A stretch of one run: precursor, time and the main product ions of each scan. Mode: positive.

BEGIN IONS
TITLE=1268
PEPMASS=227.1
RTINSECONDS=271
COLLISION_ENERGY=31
134.1 100
133.2 82
208.1 75
209.1 62
162.2 54
161.1 28
175.2 25
174.2 13
166.2 12
190.1 8
120.2 7
167.2 6
119.1 5
135.2 5
193.2 4
180.1 4
END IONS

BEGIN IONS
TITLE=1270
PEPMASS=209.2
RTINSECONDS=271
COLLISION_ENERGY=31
134.1 100
135.1 25
133.1 9
END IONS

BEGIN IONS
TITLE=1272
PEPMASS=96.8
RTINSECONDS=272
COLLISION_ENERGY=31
69.2 100
79.2 95
55.2 85
67.3 7
81.1 5
END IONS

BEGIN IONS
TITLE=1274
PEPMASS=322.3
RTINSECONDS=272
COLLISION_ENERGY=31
276.2 100
277.2 21
259.2 20
278.2 15
193.1 12
305.1 11
152.1 10
161.1 5
287.1 5
263.2 5
260.2 4
END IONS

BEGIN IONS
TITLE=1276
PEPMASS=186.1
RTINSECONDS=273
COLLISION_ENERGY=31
169.0 100
167.0 93
110.1 68
168.3 50
157.1 25
123.2 23
149.2 18
151.2 14
153.1 13
139.2 12
140.1 11
126.1 11
111.1 10
158.1 10
154.0 10
143.1 9
141.0 8
170.1 7
138.2 6
155.0 6
150.4 5
125.2 4
END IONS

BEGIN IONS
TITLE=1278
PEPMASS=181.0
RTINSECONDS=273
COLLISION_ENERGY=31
134.2 100
133.2 60
149.0 27
135.1 24
163.1 10
162.0 5
END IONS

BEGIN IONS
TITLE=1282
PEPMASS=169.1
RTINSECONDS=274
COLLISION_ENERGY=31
151.1 100
150.1 67
137.0 37
141.1 17
123.1 12
107.2 4
109.1 4
END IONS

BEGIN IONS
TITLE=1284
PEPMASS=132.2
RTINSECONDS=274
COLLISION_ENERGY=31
86.1 100
END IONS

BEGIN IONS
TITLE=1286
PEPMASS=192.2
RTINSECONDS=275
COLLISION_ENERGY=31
119.0 100
120.2 8
END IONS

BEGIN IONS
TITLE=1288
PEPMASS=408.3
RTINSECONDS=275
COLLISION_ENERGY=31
362.3 100
306.2 40
173.1 26
363.3 17
316.2 16
288.2 16
334.2 8
345.2 8
253.1 8
307.2 6
289.2 5
271.0 5
END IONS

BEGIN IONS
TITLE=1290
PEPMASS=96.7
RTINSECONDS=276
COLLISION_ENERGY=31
69.1 100
55.2 96
79.1 90
67.1 5
END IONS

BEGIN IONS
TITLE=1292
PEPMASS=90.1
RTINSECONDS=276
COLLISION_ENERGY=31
72.1 100
62.0 28
61.3 21
58.0 5
73.2 4
END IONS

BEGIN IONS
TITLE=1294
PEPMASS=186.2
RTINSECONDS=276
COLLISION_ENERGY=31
169.0 100
167.1 96
168.2 62
110.2 58
123.1 29
157.1 18
139.2 14
140.3 14
149.2 14
153.1 12
141.2 12
170.1 11
151.1 11
154.0 9
155.0 8
111.1 8
126.2 8
158.0 7
143.1 6
159.1 6
138.1 5
97.2 4
END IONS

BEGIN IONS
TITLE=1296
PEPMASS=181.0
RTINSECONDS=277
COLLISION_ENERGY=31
134.1 100
133.1 59
135.1 22
149.0 17
163.1 9
162.1 4
END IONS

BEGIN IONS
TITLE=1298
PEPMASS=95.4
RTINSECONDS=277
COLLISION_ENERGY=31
67.2 100
68.3 10
END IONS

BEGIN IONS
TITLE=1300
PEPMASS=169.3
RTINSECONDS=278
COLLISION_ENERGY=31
151.1 100
137.0 49
150.1 43
141.1 20
123.1 14
107.2 5
152.1 5
109.0 4
END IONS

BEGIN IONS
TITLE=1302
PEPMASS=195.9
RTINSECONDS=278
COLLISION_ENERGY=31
164.0 100
163.2 24
151.1 16
177.0 10
178.1 9
END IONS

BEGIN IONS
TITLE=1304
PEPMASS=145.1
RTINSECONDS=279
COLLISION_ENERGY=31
85.1 100
127.1 93
99.1 13
101.1 12
86.1 7
126.2 7
103.2 7
98.1 5
END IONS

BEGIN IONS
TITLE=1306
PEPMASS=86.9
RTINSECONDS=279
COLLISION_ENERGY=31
69.1 100
55.2 4
END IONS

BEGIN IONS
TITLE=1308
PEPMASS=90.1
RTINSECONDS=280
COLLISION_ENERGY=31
72.1 100
62.1 26
61.4 14
END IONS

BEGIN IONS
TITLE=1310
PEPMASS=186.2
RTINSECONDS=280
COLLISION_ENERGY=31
167.1 100
169.0 81
110.1 75
168.3 56
157.0 21
123.1 20
149.3 17
153.1 17
139.1 13
141.1 13
126.1 12
151.1 12
154.0 10
158.1 10
140.1 10
155.0 9
159.2 7
111.2 7
169.9 6
125.2 6
143.1 6
107.2 6
END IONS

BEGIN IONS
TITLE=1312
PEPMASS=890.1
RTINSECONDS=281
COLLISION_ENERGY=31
872.5 100
870.1 75
661.4 71
861.5 56
784.6 45
871.5 45
847.6 39
676.8 39
774.7 36
334.3 36
790.4 34
619.3 33
787.0 32
873.8 26
824.0 26
351.8 25
577.5 25
817.6 25
755.5 24
567.2 24
811.6 23
830.6 23
END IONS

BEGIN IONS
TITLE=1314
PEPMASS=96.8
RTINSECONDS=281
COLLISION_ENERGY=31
79.2 100
69.2 85
55.1 68
67.1 6
END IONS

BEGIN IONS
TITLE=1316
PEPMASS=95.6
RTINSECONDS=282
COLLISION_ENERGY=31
67.1 100
68.0 48
69.2 13
END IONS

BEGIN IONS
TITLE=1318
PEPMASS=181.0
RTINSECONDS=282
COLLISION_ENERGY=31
134.1 100
133.1 62
135.1 24
149.0 17
163.1 9
162.1 5
END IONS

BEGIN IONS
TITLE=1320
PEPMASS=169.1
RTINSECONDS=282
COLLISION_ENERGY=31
151.1 100
137.0 69
150.1 60
141.1 19
123.2 14
107.1 6
109.1 4
END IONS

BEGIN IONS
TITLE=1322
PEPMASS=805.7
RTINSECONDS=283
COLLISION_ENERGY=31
787.3 100
698.7 74
730.5 61
788.7 59
800.7 56
717.5 56
766.4 52
757.0 42
690.9 42
550.3 40
772.0 38
676.4 37
719.9 33
790.4 31
707.5 30
507.1 30
789.3 27
770.6 26
785.9 26
760.6 24
507.7 24
791.2 24
END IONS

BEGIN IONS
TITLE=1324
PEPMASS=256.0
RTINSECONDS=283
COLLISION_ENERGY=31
239.1 100
END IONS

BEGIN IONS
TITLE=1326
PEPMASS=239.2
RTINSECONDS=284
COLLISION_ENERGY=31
147.1 100
175.2 94
133.1 23
221.1 19
176.2 16
148.1 15
188.2 6
222.2 5
END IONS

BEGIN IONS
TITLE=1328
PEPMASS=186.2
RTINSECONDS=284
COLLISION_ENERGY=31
167.1 100
169.1 78
110.1 65
168.2 52
123.1 19
149.1 18
153.1 17
157.0 17
139.1 15
141.1 12
140.1 11
126.2 11
143.1 11
154.1 9
158.2 9
155.0 8
109.3 7
125.2 7
111.1 6
151.2 6
159.2 5
170.1 5
END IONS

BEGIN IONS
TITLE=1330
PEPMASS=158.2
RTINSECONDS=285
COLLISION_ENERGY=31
102.1 100
116.2 5
103.1 5
END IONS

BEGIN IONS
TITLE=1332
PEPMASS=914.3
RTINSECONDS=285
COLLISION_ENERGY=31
783.6 100
560.5 95
895.2 88
894.4 83
896.8 76
876.1 70
903.7 65
901.6 63
803.0 60
886.6 59
875.2 58
897.6 57
806.4 46
751.7 42
870.6 42
799.0 42
766.4 41
855.4 39
873.1 38
861.4 36
767.1 34
893.3 34
END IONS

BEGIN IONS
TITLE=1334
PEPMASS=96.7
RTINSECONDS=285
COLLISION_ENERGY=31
69.0 100
79.0 84
55.2 77
67.1 12
96.8 5
END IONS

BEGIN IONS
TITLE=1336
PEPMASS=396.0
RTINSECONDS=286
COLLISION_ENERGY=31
153.1 100
264.7 40
350.1 40
377.2 37
379.4 29
364.0 22
212.1 22
166.2 22
365.5 21
349.0 19
363.3 19
368.1 18
367.0 17
265.3 17
352.7 17
378.2 17
351.2 17
396.3 15
321.4 14
338.2 14
273.1 13
261.1 13
END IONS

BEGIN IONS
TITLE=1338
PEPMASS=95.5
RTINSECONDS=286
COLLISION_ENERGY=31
67.1 100
68.1 45
63.2 29
69.2 28
76.9 15
79.0 9
95.9 6
END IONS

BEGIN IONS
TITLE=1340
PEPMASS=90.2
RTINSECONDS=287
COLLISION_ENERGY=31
72.1 100
62.1 38
61.2 13
73.1 6
74.2 5
END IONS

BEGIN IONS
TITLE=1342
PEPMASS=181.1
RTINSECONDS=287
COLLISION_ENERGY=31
134.1 100
133.1 58
135.1 26
148.9 18
163.1 7
132.3 4
162.1 4
END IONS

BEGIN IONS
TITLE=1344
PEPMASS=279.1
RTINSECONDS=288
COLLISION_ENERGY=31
201.1 100
202.1 11
279.1 8
END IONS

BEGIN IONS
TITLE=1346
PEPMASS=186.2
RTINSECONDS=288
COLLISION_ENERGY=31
167.1 100
110.1 73
169.0 64
168.1 29
149.1 19
153.1 16
157.0 16
139.1 14
123.2 13
141.1 10
111.1 9
126.2 9
154.0 8
140.2 8
159.2 8
143.1 6
151.0 6
158.1 6
155.1 5
125.2 5
170.1 5
150.0 5
END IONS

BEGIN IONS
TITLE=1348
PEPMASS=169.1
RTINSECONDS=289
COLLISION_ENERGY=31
137.0 100
151.1 96
150.2 75
141.2 24
123.2 12
107.2 5
109.1 5
136.2 5
END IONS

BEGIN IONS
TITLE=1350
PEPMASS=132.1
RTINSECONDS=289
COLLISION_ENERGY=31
86.1 100
END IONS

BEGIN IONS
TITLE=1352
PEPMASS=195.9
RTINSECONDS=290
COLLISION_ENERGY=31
164.1 100
163.2 29
177.1 19
151.0 17
178.1 12
149.1 6
167.1 5
154.1 5
179.1 5
137.1 4
END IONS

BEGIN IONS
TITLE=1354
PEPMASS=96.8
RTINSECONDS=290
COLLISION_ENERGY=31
79.1 100
69.2 85
55.1 69
67.1 16
END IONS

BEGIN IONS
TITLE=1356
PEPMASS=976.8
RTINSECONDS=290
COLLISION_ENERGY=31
959.5 100
957.3 46
958.4 30
844.9 27
818.7 26
921.3 25
906.0 24
960.7 23
942.3 22
915.5 21
933.0 18
916.3 18
906.8 16
962.8 16
931.4 15
948.8 14
747.3 13
767.3 13
532.8 13
967.6 13
922.4 12
947.5 11
END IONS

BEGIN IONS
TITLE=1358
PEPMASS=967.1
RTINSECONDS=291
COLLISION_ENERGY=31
944.5 100
942.5 38
937.4 31
824.8 30
948.7 23
919.7 21
947.5 17
938.9 16
864.2 15
943.4 14
949.7 13
852.7 13
955.9 13
923.2 12
644.6 12
951.0 12
871.1 12
930.5 12
899.4 11
818.7 11
582.5 11
956.6 11
END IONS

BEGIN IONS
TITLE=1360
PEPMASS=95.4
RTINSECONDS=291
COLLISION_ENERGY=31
95.1 100
67.0 52
63.3 22
END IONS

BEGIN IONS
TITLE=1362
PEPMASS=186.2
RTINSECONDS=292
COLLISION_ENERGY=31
167.1 100
110.1 76
169.0 55
168.2 52
139.1 19
123.2 19
149.2 18
153.1 17
157.1 14
140.1 12
126.2 12
154.0 10
141.1 9
151.1 8
158.2 8
111.2 8
143.1 7
83.1 6
125.1 5
170.1 4
159.1 4
109.1 4
END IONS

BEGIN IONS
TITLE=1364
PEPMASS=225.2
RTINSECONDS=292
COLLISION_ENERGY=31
100.1 100
143.2 7
END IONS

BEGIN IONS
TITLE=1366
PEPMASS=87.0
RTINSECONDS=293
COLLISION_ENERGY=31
69.1 100
55.1 6
END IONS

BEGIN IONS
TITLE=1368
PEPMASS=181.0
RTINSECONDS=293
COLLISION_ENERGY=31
134.1 100
133.1 63
135.1 22
149.0 9
163.1 8
162.1 5
END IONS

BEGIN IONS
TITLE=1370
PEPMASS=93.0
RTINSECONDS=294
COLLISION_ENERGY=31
77.2 100
75.2 84
74.6 47
72.0 18
64.9 13
END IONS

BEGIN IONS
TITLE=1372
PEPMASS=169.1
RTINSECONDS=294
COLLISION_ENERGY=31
151.1 100
137.0 83
150.1 52
141.1 19
123.1 10
109.2 5
95.1 5
136.2 4
107.2 4
END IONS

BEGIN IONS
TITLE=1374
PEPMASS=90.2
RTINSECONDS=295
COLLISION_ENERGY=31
72.1 100
62.1 37
60.9 6
58.2 5
END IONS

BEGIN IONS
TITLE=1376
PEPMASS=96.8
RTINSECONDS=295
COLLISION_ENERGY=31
69.1 100
79.1 81
55.2 61
67.1 7
END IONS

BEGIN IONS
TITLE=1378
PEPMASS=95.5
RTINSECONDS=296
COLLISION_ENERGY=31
68.1 100
67.1 86
95.2 62
63.0 32
79.2 21
END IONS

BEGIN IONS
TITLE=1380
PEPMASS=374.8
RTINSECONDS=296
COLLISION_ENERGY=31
342.0 100
359.7 46
343.0 19
360.8 7
END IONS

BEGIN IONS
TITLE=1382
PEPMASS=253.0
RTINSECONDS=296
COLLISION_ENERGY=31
221.1 100
161.2 61
189.1 45
238.8 35
235.2 16
133.1 12
147.1 9
END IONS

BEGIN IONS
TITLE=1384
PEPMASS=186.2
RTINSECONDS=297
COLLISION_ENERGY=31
167.1 100
169.0 94
110.1 76
168.2 64
153.0 24
123.1 23
139.1 15
157.2 15
151.2 14
126.1 11
149.1 9
154.1 9
140.2 9
155.1 9
125.1 7
170.1 7
141.1 7
111.2 7
158.1 6
143.1 6
159.2 5
127.0 4
END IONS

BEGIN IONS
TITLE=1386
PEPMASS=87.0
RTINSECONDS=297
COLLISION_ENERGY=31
69.1 100
55.2 16
END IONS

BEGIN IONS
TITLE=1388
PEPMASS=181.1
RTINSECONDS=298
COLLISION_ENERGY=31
134.1 100
133.1 61
135.2 23
163.1 9
148.9 8
162.1 4
END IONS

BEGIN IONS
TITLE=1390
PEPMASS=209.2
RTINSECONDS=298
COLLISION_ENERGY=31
194.1 100
209.1 61
195.2 12
END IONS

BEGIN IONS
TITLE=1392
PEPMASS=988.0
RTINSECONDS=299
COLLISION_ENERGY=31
968.2 100
943.2 98
938.5 94
965.8 83
836.6 68
819.5 65
677.1 65
879.1 63
915.1 62
975.7 61
960.3 58
859.6 57
969.6 56
970.8 53
586.6 50
777.6 50
665.9 44
775.2 43
607.4 41
846.1 41
845.1 40
923.1 39
END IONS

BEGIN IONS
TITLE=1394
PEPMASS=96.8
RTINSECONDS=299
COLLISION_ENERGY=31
79.1 100
69.0 92
55.1 86
67.2 13
END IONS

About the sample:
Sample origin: Rattus norvegicus
Instrument: Thermo Q Exactive Orbitrap
Method: positive mode, reversed phase C18-PFP
Material: brain tissue
Sample: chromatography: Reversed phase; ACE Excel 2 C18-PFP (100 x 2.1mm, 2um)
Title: Cocaine administration and withdrawal
